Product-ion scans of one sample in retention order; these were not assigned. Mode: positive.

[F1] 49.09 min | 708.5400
"mass/charge","I (%)"
"124.9993","3"
"184.0725","100"
"185.0762","26"
"186.0770","11"

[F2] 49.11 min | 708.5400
"mass/charge","I (%)"
"184.0146","100"
"185.0002","34"
"186.0214","17"

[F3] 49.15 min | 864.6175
"mass/charge","I (%)"
"184.0068","11"
"266.9233","5"
"309.1902","4"
"355.1003","8"
"429.1307","5"
"489.1067","6"
"505.2327","5"
"563.2071","11"
"579.4956","11"
"603.5380","5"
"625.5183","9"
"653.2926","12"
"654.0806","4"
"657.7271","9"
"679.5609","100"
"720.5271","7"
"722.6001","5"
"723.6377","4"
"762.7423","6"
"766.7279","7"
"777.4608","4"
"782.8726","5"
"784.7301","4"
"791.7023","5"
"801.2397","28"
"803.6494","6"
"804.6642","9"
"805.6715","13"
"806.6449","26"
"808.2960","11"
"820.8069","4"
"828.7308","5"
"829.3464","4"
"846.0083","8"
"846.6749","79"
"847.6567","5"

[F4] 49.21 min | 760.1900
"mass/charge","I (%)"
"184.0364","100"
"185.0150","11"
"266.9641","4"
"281.0994","3"
"340.9688","3"
"355.0732","35"
"371.0983","37"
"373.0912","2"
"429.0714","12"
"445.1267","20"
"476.3882","2"
"478.3402","3"
"505.1405","3"
"576.5903","3"
"700.5275","16"
"701.5133","9"
"741.6342","3"
"742.6490","6"

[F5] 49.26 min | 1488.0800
"mass/charge","I (%)"
"550.5137","3"
"571.4894","12"
"572.4905","14"
"573.6296","4"
"695.5255","10"
"696.5592","15"
"697.5197","9"
"705.7224","5"
"706.6056","71"
"720.7065","8"
"732.6001","14"
"746.7019","5"
"747.6514","9"
"748.6880","3"
"754.5983","47"
"755.6238","84"
"756.6105","57"
"770.6986","2"
"782.6179","100"
"783.6151","9"
"796.6562","12"
"889.5857","4"
"965.6672","11"
"966.7369","9"
"1429.1992","7"

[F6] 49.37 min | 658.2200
"mass/charge","I (%)"
"163.0598","7"
"237.0784","100"
"238.0788","30"
"239.0749","43"
"311.0969","6"
"312.0984","2"
"313.0944","4"

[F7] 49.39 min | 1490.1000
"mass/charge","I (%)"
"706.5916","19"
"707.6517","23"
"708.6663","14"
"720.6509","2"
"721.6516","4"
"732.6415","95"
"733.5618","3"
"746.6621","14"
"755.6931","3"
"756.6362","7"
"757.6580","5"
"758.6600","100"
"759.3306","3"
"772.6667","12"
"782.7100","17"
"783.6846","34"
"784.6755","18"
"797.7620","5"
"798.7805","3"
"915.7574","6"
"941.7114","5"
"966.7375","5"
"967.7524","5"
"1431.1094","8"

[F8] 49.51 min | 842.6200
"mass/charge","I (%)"
"184.0853","13"
"478.4936","2"
"654.7572","2"
"655.7338","10"
"656.6895","8"
"657.6412","100"
"658.6069","4"
"701.7454","5"
"754.6108","3"
"782.6097","5"
"783.6536","30"
"784.7222","98"
"794.6584","2"
"806.6523","2"
"810.4846","3"
"824.5460","17"
"825.6672","7"

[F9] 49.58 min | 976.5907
"mass/charge","I (%)"
"337.3169","15"
"349.1433","11"
"352.2924","16"
"393.2199","22"
"487.9405","14"
"509.3396","14"
"536.6498","28"
"563.4388","25"
"574.5326","13"
"588.4454","17"
"594.5338","14"
"610.4050","15"
"616.5336","12"
"629.8602","11"
"663.5206","42"
"718.5780","18"
"734.6942","16"
"748.5806","23"
"749.7192","13"
"750.8826","28"
"751.4827","16"
"756.6505","15"
"782.5634","31"
"791.6128","13"
"793.6951","17"
"830.6537","17"
"850.7344","18"
"852.7733","35"
"856.6360","12"
"858.6639","16"
"916.6559","16"
"917.8600","23"
"942.5973","12"
"947.3453","19"
"954.2662","43"
"958.8337","100"

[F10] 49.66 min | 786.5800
"mass/charge","I (%)"
"120.9659","5"
"124.9993","4"
"164.0076","6"
"184.0725","100"
"185.0762","36"
"186.0770","38"
"187.0803","8"
"623.4996","5"
"645.4821","16"

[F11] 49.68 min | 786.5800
"mass/charge","I (%)"
"183.9815","100"
"184.9840","50"
"185.9761","44"
"187.0156","8"
"530.3745","2"
"645.5280","52"
"663.6631","4"
"726.5895","2"
"727.4846","10"
"743.4788","68"
"744.2925","2"
"768.6913","2"

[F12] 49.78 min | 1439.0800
"mass/charge","I (%)"
"705.6333","5"
"706.6167","90"
"707.5901","82"
"720.5747","14"
"721.6094","13"
"732.6069","99"
"733.5864","100"
"734.5739","9"
"746.6184","14"
"747.6078","16"
"889.6729","3"
"890.6602","7"
"915.6447","8"
"916.7653","17"
"917.6722","11"
"1379.3092","2"
"1380.2258","10"

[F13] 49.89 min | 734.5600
"mass/charge","I (%)"
"184.0485","100"
"185.0208","29"
"186.0279","12"

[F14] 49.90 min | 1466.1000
"mass/charge","I (%)"
"732.6281","55"
"733.6742","100"
"734.6592","58"
"746.6809","8"
"747.6732","11"
"748.6617","8"
"915.7344","3"
"916.7394","5"
"917.6805","4"
"1407.1213","6"

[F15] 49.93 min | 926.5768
"mass/charge","I (%)"
"351.1980","14"
"438.4744","15"
"447.5286","17"
"526.5775","13"
"602.7056","12"
"605.2510","16"
"627.6659","13"
"642.3978","26"
"671.4290","21"
"679.4253","18"
"682.6630","12"
"694.4175","18"
"697.5916","15"
"728.6490","15"
"742.6188","11"
"744.4637","17"
"753.6737","15"
"754.6589","14"
"768.9503","17"
"772.5476","13"
"778.6240","14"
"797.8336","35"
"798.6672","36"
"805.2126","14"
"816.8367","14"
"820.4911","25"
"849.8010","12"
"854.6293","23"
"865.0691","23"
"866.5782","37"
"867.7544","43"
"868.6613","29"
"883.5940","17"
"890.8048","15"
"908.9271","100"
"918.0009","42"

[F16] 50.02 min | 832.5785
"mass/charge","I (%)"
"184.0169","100"
"280.9903","2"
"355.1003","10"
"478.4519","2"
"647.5627","17"
"648.5463","10"
"649.6730","5"
"771.6964","13"
"772.5662","86"
"773.5616","40"
"814.6245","14"
"815.4755","2"

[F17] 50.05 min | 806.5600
"mass/charge","I (%)"
"184.0148","72"
"621.5714","3"
"622.5531","13"
"623.6173","6"
"745.5989","10"
"746.5547","100"
"747.5270","42"

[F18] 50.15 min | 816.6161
"mass/charge","I (%)"
"184.0132","10"
"629.6178","4"
"630.6676","4"
"631.6660","35"
"675.6375","100"
"756.6157","3"
"757.7429","3"
"758.6835","60"
"797.7794","3"
"798.7400","8"

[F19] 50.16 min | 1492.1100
"mass/charge","I (%)"
"732.6625","57"
"733.6194","88"
"734.6093","49"
"746.6478","7"
"747.6221","13"
"748.6064","6"
"758.6373","58"
"759.6387","100"
"760.6185","59"
"772.6555","8"
"773.6638","13"
"774.6415","8"
"915.6731","2"
"916.6775","5"
"917.6997","4"
"941.6989","2"
"942.6891","6"
"943.7510","3"
"1433.1886","10"

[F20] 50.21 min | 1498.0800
"mass/charge","I (%)"
"478.3694","3"
"732.5134","100"
"734.3326","28"
"740.4723","12"
"746.5020","9"
"749.6796","10"
"755.9363","17"
"758.8074","15"
"760.2148","5"
"762.6709","4"
"764.8173","18"
"765.4502","21"
"766.6255","69"
"776.5067","5"
"780.7097","30"
"792.4982","6"
"793.6918","10"
"850.8743","3"
"915.6307","19"
"921.8049","2"
"951.2443","5"
"1131.9453","19"
"1132.8256","11"
"1227.8090","7"
"1229.9852","10"
"1354.1113","5"
"1439.0471","19"
"1498.0609","4"

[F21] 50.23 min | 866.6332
"mass/charge","I (%)"
"184.0870","9"
"505.5104","2"
"508.4462","4"
"549.6664","3"
"580.5455","3"
"596.7212","5"
"597.7162","3"
"602.8930","3"
"603.6396","4"
"610.4307","3"
"626.7281","3"
"655.7368","5"
"666.6346","2"
"681.6982","100"
"682.8386","3"
"694.4871","2"
"706.4995","3"
"722.5345","2"
"725.7239","13"
"755.8660","5"
"765.5897","3"
"767.8240","2"
"768.8022","5"
"781.7899","16"
"784.7240","20"
"785.7607","3"
"790.6665","7"
"792.6084","6"
"805.7191","4"
"806.7533","12"
"807.5844","12"
"808.6849","30"
"820.3934","3"
"831.7428","3"
"848.7186","27"
"849.7874","5"

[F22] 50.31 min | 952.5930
"mass/charge","I (%)"
"350.1069","11"
"352.3173","12"
"369.3455","26"
"454.3087","14"
"568.4407","22"
"580.5743","15"
"583.5507","17"
"596.6093","16"
"609.7590","14"
"627.7012","10"
"632.6956","28"
"647.4427","24"
"677.8374","11"
"678.4382","11"
"696.5238","12"
"703.8383","26"
"712.6089","10"
"752.6178","16"
"758.6493","60"
"769.9114","29"
"778.7258","24"
"782.2839","16"
"804.5170","12"
"806.6875","22"
"810.9506","10"
"824.7765","18"
"829.0023","30"
"834.7611","18"
"874.4056","11"
"892.6343","43"
"893.6271","39"
"916.7246","38"
"923.3007","22"
"934.8297","100"
"935.6085","10"
"945.5677","10"

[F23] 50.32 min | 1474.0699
"mass/charge","I (%)"
"715.7773","28"
"716.5709","100"
"730.4664","12"
"732.6359","26"
"734.6270","32"
"736.8184","8"
"740.5708","22"
"742.6135","58"
"748.9552","8"
"754.6215","69"
"758.7095","51"
"759.6445","9"
"760.6953","13"
"768.7002","9"
"779.7555","5"
"782.7971","6"
"798.7086","24"
"800.6292","16"
"806.4937","7"
"823.7081","36"
"824.7872","12"
"873.4750","23"
"875.5056","10"
"916.0295","13"
"925.6661","48"
"940.7072","12"
"942.7450","5"
"986.2014","30"
"1289.1483","7"
"1305.1472","26"
"1415.1797","37"

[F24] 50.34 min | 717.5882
"mass/charge","I (%)"
"184.0287","100"
"575.5995","6"
"576.5724","78"
"577.4351","2"
"699.6531","15"

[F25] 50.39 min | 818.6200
"mass/charge","I (%)"
"184.0338","14"
"267.0384","4"
"281.0474","42"
"297.1639","3"
"341.1008","11"
"355.0754","38"
"371.1239","32"
"429.1284","56"
"430.2726","3"
"445.2106","32"
"503.1349","100"
"519.2213","18"
"607.6085","4"
"611.7190","2"
"612.6608","3"
"632.7017","2"
"633.6771","45"
"635.6626","5"
"637.2598","3"
"649.6093","4"
"676.6973","6"
"677.6606","50"
"690.6689","2"
"739.6587","3"
"741.1080","58"
"747.7440","4"
"755.2670","36"
"757.7142","3"
"758.9015","8"
"759.8861","11"
"760.7106","33"
"799.9540","4"
"800.6687","18"

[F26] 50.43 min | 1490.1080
"mass/charge","I (%)"
"732.5836","93"
"746.6119","14"
"758.6124","100"
"772.6354","14"
"915.6790","5"
"941.7289","6"
"1431.1204","6"

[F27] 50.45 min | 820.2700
"mass/charge","I (%)"
"183.9805","47"
"267.0140","5"
"281.0883","32"
"282.0611","8"
"282.9683","22"
"355.0032","15"
"356.1740","8"
"357.0702","15"
"371.0768","16"
"372.2374","9"
"373.1313","20"
"385.2181","5"
"429.0952","29"
"430.1978","26"
"431.0652","35"
"445.2597","13"
"446.1743","9"
"447.2121","19"
"503.1803","43"
"504.0873","32"
"505.1792","100"
"518.4423","5"
"521.2563","8"
"539.7235","5"
"634.4817","11"
"635.6691","8"
"637.5305","16"
"678.6849","5"
"742.4392","21"
"743.3519","64"
"757.2516","41"
"759.6959","8"
"760.6857","14"
"761.5669","55"
"801.7035","12"
"802.6355","18"

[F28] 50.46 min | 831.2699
"mass/charge","I (%)"
"91.0542","4"
"93.0697","4"
"95.0853","8"
"105.0697","3"
"107.0854","3"
"109.1009","4"
"117.0700","2"
"119.0853","4"
"121.1008","4"
"124.9994","2"
"131.0853","2"
"133.1001","3"
"135.1163","3"
"146.9812","100"
"184.0725","40"
"339.2878","7"
"489.2365","5"
"625.5142","6"
"626.5223","2"
"647.4977","25"
"648.5026","14"

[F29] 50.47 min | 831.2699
"mass/charge","I (%)"
"647.5458","15"
"648.5853","8"
"771.5438","100"
"772.5260","45"

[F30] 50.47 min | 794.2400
"mass/charge","I (%)"
"184.0165","27"
"281.0566","9"
"282.1151","9"
"283.0431","11"
"284.0967","5"
"355.0914","5"
"356.1416","5"
"357.1269","10"
"358.0660","6"
"371.1635","6"
"373.1584","15"
"374.1627","6"
"429.1485","6"
"430.1326","9"
"431.1010","24"
"432.1597","13"
"433.1056","15"
"447.1204","13"
"448.1703","8"
"449.2032","9"
"503.1858","5"
"504.1680","11"
"505.1483","30"
"506.2276","24"
"507.1739","33"
"521.1896","6"
"650.5544","7"
"651.6160","11"
"652.5839","46"
"653.6285","38"
"735.5930","12"
"744.4376","25"
"745.2385","100"
"759.1855","43"
"775.6161","6"
"776.6971","5"

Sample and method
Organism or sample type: Mus musculus
Mass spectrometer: LTQ Orbitrap Velos
Study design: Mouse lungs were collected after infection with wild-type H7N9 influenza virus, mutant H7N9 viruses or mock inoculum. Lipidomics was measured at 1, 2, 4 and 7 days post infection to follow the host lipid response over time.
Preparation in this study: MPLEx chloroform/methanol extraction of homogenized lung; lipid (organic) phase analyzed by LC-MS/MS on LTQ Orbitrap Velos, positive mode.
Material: lung
Method: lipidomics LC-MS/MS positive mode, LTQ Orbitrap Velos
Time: 4 days
Data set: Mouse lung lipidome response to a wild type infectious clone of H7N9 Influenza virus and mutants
